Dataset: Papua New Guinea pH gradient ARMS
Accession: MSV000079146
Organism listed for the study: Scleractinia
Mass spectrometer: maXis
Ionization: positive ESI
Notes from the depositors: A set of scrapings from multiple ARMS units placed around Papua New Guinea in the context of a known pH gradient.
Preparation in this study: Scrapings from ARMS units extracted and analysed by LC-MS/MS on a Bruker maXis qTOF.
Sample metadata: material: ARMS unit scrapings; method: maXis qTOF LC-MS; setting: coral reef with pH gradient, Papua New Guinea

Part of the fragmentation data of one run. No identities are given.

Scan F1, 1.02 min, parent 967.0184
High [over 40%] | 922.012
Mid [10 to 40%] | 923.026 / 273.144 / 923.351 / 107.964 / 699.775
Low [up to 10%] | 922.124 / 924.900 / 924.036 / 803.151

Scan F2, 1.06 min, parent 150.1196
High [over 40%] | 135.104 / 134.095
Mid [10 to 40%] | 120.080 / 91.051 / 136.107 / 94.062 / 118.065 / 93.056 / 117.068 / 93.073

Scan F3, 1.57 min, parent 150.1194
High [over 40%] | 135.104 / 134.095
Mid [10 to 40%] | 120.082 / 136.111 / 89.872 / 105.055 / 107.076
Low [up to 10%] | 48.904 / 120.913

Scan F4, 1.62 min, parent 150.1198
High [over 40%] | 135.103
Mid [10 to 40%] | 134.095 / 122.096 / 120.080 / 116.932 / 119.073 / 90.975
Low [up to 10%] | 107.068 / 121.084 / 108.081

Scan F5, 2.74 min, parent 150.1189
High [over 40%] | 134.096 / 135.102
Mid [10 to 40%] | 120.075 / 94.078 / 118.068 / 100.025 / 121.084 / 124.078 / 106.004
Low [up to 10%] | 133.090

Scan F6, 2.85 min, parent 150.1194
High [over 40%] | 135.104 / 134.097
Mid [10 to 40%] | 120.081 / 136.108 / 106.066 / 108.083
Low [up to 10%] | 94.062 / 91.055 / 103.056 / 119.068

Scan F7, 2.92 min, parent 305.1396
High [over 40%] | 166.929 / 239.888 / 202.919 / 112.073 / 233.984 / 174.911 / 179.071 / 214.924 / 232.938 / 234.935

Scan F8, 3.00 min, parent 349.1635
High [over 40%] | 216.934 / 189.027 / 287.950 / 207.088 / 223.032 / 227.032 / 155.887 / 226.922 / 290.896 / 275.822

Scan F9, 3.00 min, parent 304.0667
High [over 40%] | 220.906 / 181.055 / 144.004 / 149.027 / 202.947 / 243.126 / 199.023 / 247.866 / 164.968 / 256.962

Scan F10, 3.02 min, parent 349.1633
High [over 40%] | 191.027 / 152.076 / 309.118 / 174.980 / 199.902 / 221.051 / 149.014 / 171.077 / 239.872 / 249.045

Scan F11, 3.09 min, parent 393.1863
High [over 40%] | 137.045 / 169.920 / 232.939 / 218.917 / 349.040 / 286.914 / 346.087 / 209.017 / 200.920 / 112.093

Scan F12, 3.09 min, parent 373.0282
High [over 40%] | 243.006 / 241.007
Mid [10 to 40%] | 253.066 / 103.042 / 126.970 / 162.096 / 235.888 / 343.116 / 241.914
Low [up to 10%] | 264.870

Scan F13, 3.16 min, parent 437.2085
High [over 40%] | 316.903 / 383.032 / 269.960 / 266.882 / 294.901 / 311.161 / 153.023 / 246.920 / 301.371 / 332.879

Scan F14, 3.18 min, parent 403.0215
High [over 40%] | 226.992 / 228.991
Mid [10 to 40%] | 227.993 / 229.993
Low [up to 10%] | 148.073 / 204.029 / 232.893 / 383.328 / 261.148 / 90.013

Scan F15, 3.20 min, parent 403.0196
High [over 40%] | 226.991 / 228.990
Mid [10 to 40%] | 229.994 / 227.990 / 269.006 / 322.211 / 319.196 / 401.187 / 257.939 / 233.927

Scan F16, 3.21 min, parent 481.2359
High [over 40%] | 373.065 / 333.918 / 318.890 / 336.681 / 428.722 / 457.039 / 305.156 / 293.130 / 357.328 / 261.959

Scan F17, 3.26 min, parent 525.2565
High [over 40%] | 326.310 / 398.461 / 382.448 / 430.863 / 249.966 / 324.401 / 502.773 / 351.106 / 318.954 / 408.949

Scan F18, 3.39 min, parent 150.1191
High [over 40%] | 135.104 / 134.096 / 120.081
Mid [10 to 40%] | 136.113 / 134.940
Low [up to 10%] | 129.071 / 107.073 / 122.095 / 108.902 / 123.001

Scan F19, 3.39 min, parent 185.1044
High [over 40%] | 101.950
Mid [10 to 40%] | 174.982 / 151.033 / 108.069 / 98.973 / 163.041 / 119.970 / 100.981 / 116.974 / 171.095

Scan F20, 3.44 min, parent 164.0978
High [over 40%] | 105.072
Mid [10 to 40%] | 106.072 / 103.055 / 117.060 / 116.933 / 134.098 / 133.978 / 144.047 / 135.100
Low [up to 10%] | 122.021

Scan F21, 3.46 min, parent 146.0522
High [over 40%] | 117.057 / 118.064
Mid [10 to 40%] | 91.055 / 117.077 / 92.060 / 90.044 / 104.005 / 103.053 / 131.057 / 89.040

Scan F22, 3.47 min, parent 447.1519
High [over 40%] | 363.141
Mid [10 to 40%] | 364.146 / 248.016 / 319.921 / 363.110 / 384.451 / 306.865 / 281.970 / 298.847 / 307.339

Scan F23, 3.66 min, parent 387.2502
High [over 40%] | 205.131 / 178.119
Mid [10 to 40%] | 206.133
Low [up to 10%] | 250.962 / 247.087 / 213.893 / 315.071 / 175.030 / 225.925 / 179.119

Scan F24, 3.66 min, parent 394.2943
High [over 40%] | 212.176 / 170.154
Mid [10 to 40%] | 152.142 / 213.180
Low [up to 10%] | 184.962 / 110.097 / 166.131 / 153.036 / 229.933 / 271.923

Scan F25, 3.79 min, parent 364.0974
High [over 40%] | 349.094
Mid [10 to 40%] | 350.100 / 332.084 / 194.118 / 335.083 / 220.138 / 188.926 / 278.173 / 308.206 / 239.069

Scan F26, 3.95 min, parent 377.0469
High [over 40%] | 221.992 / 223.990
Mid [10 to 40%] | 143.073 / 107.049 / 144.077 / 136.050 / 259.116 / 291.116 / 149.971 / 136.075

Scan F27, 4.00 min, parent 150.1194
High [over 40%] | 135.103
Mid [10 to 40%] | 134.096 / 136.105 / 119.074 / 121.090 / 120.082 / 90.975 / 107.974 / 104.011 / 105.053

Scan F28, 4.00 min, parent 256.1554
High [over 40%] | 167.085
Mid [10 to 40%] | 165.069 / 152.061 / 168.089 / 166.077
Low [up to 10%] | 169.068 / 151.052 / 153.065 / 115.062 / 58.005

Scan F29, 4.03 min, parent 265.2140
High [over 40%] | 127.100
Mid [10 to 40%] | 142.160 / 183.150 / 194.154 / 190.157 / 140.107 / 202.161 / 214.167 / 164.141 / 107.087

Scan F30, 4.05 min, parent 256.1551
High [over 40%] | 167.086 / 165.070 / 152.061
Mid [10 to 40%] | 168.090 / 134.940 / 166.074 / 114.959 / 155.979 / 167.184 / 141.065

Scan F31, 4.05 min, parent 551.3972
High [over 40%] | 509.417 / 357.422
Mid [10 to 40%] | 183.064 / 354.864 / 426.903 / 346.364 / 342.858 / 477.146 / 341.787 / 400.048

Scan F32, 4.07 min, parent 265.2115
High [over 40%] | 127.099
Mid [10 to 40%] | 133.101 / 114.094 / 142.157 / 92.079 / 148.905 / 202.154 / 152.121 / 162.019 / 150.049

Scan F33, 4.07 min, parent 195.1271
High [over 40%] | 145.076 / 132.068
Mid [10 to 40%] | 159.090 / 131.059 / 133.073
Low [up to 10%] | 155.969 / 160.097 / 191.069 / 113.961 / 134.072

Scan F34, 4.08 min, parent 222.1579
High [over 40%] | 204.161
Mid [10 to 40%] | 213.162 / 132.036 / 152.952 / 154.957 / 133.994 / 178.145 / 191.077 / 134.082 / 128.060

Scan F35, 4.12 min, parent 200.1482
High [over 40%] | 145.074 / 132.067 / 171.089
Mid [10 to 40%] | 172.104 / 101.951 / 158.971 / 137.965 / 121.075 / 178.148 / 187.120

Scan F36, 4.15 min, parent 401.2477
High [over 40%] | 356.888 / 188.923 / 247.145 / 341.183 / 337.133 / 157.017 / 399.319 / 185.110 / 262.936 / 343.193

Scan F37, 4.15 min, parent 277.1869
High [over 40%] | 217.182
Mid [10 to 40%] | 175.140 / 247.192 / 212.945 / 156.884 / 239.943 / 203.183 / 177.089 / 212.191 / 162.062

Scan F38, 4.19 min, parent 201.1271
High [over 40%] | 171.089 / 132.068 / 114.954
Mid [10 to 40%] | 185.105 / 158.968 / 115.979 / 140.958 / 145.075 / 186.113 / 176.978

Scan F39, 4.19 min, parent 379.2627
High [over 40%] | 276.890 / 205.087 / 205.908 / 266.878 / 238.859 / 343.175 / 177.911 / 305.086 / 268.989 / 313.207

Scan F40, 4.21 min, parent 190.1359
High [over 40%] | 132.068 / 108.068 / 145.077
Mid [10 to 40%] | 163.123 / 121.075 / 146.078 / 101.964 / 119.051 / 139.070 / 108.908

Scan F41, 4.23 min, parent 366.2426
High [over 40%] | 212.164 / 152.146
Mid [10 to 40%] | 107.086 / 153.144 / 208.968 / 213.167 / 243.064 / 224.906 / 321.123 / 244.948

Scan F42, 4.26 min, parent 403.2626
High [over 40%] | 173.127 / 258.947 / 401.267 / 102.062 / 121.029 / 128.060 / 133.038 / 132.069 / 223.128 / 131.060

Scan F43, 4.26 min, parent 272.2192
High [over 40%] | 127.100 / 197.166
Mid [10 to 40%] | 164.136 / 158.929 / 198.939 / 198.179 / 153.088 / 216.003 / 97.996 / 250.940

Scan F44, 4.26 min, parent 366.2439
High [over 40%] | 212.165
Mid [10 to 40%] | 213.163 / 211.100 / 135.116 / 202.143 / 91.053 / 203.143 / 206.934 / 160.927 / 217.057

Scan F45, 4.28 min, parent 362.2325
High [over 40%] | 326.233
Mid [10 to 40%] | 296.217 / 250.222 / 327.237 / 209.214 / 180.095 / 259.912 / 298.226 / 302.884 / 101.954

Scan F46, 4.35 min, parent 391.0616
High [over 40%] | 223.989 / 221.990 / 121.064 / 143.073
Mid [10 to 40%] | 224.993 / 150.091 / 162.090 / 222.992
Low [up to 10%] | 135.080 / 144.076

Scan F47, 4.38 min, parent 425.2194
High [over 40%] | 283.141
Mid [10 to 40%] | 341.182 / 191.079 / 284.148 / 304.909 / 270.866 / 331.156 / 282.903 / 311.109 / 170.889

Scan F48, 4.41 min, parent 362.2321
High [over 40%] | 326.233
Mid [10 to 40%] | 327.235 / 194.189 / 255.150 / 188.926 / 104.005 / 296.230 / 189.134 / 101.950 / 290.947

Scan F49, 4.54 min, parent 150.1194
High [over 40%] | 135.103 / 134.096
Mid [10 to 40%] | 136.105 / 106.067 / 107.070
Low [up to 10%] | 120.081 / 105.055 / 122.096 / 95.975 / 101.952

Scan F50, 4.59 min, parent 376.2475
High [over 40%] | 326.230
Mid [10 to 40%] | 327.235 / 101.950 / 308.221 / 208.202 / 266.207 / 296.224 / 170.193 / 203.986 / 202.137

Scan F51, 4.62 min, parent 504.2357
High [over 40%] | 486.260 / 379.085 / 372.104 / 471.312 / 470.289 / 482.246 / 450.709 / 115.089 / 412.281 / 461.235

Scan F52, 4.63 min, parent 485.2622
High [over 40%] | 412.284 / 337.256 / 430.294
Mid [10 to 40%] | 413.290 / 466.318 / 431.296
Low [up to 10%] | 338.254 / 474.263 / 432.328 / 449.319

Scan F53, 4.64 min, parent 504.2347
High [over 40%] | 486.251 / 413.256 / 487.283 / 321.301
Mid [10 to 40%] | 375.661 / 385.972 / 488.249 / 381.679 / 451.120 / 343.401

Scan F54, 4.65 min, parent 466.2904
High [over 40%] | 337.253 / 412.285
Mid [10 to 40%] | 319.243 / 213.164 / 209.131 / 199.146 / 227.180 / 227.142 / 413.290 / 158.080

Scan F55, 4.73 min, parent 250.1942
High [over 40%] | 149.059
Mid [10 to 40%] | 248.213 / 206.127 / 205.121 / 206.196 / 233.046 / 203.019 / 121.097 / 197.043 / 121.034

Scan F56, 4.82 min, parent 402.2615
High [over 40%] | 352.247
Mid [10 to 40%] | 322.234 / 115.079 / 136.110 / 102.131 / 371.191 / 109.102 / 201.137 / 205.020 / 234.223

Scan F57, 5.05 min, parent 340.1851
High [over 40%] | 130.085
Mid [10 to 40%] | 98.977 / 121.101 / 230.947 / 254.921 / 65.902 / 101.954 / 149.070 / 160.990 / 233.075

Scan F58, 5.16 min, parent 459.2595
High [over 40%] | 170.118
Mid [10 to 40%] | 148.111 / 191.137 / 255.115 / 405.307 / 105.072 / 180.063 / 269.133 / 132.075 / 251.100

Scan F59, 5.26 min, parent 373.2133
High [over 40%] | 130.084
Mid [10 to 40%] | 199.031 / 310.908 / 187.147 / 197.101 / 223.091 / 193.057 / 329.241 / 355.280 / 155.088

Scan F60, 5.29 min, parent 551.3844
High [over 40%] | 142.087 / 114.091 / 311.233
Mid [10 to 40%] | 115.094 / 143.089 / 156.098 / 450.966 / 401.346 / 100.111 / 359.177
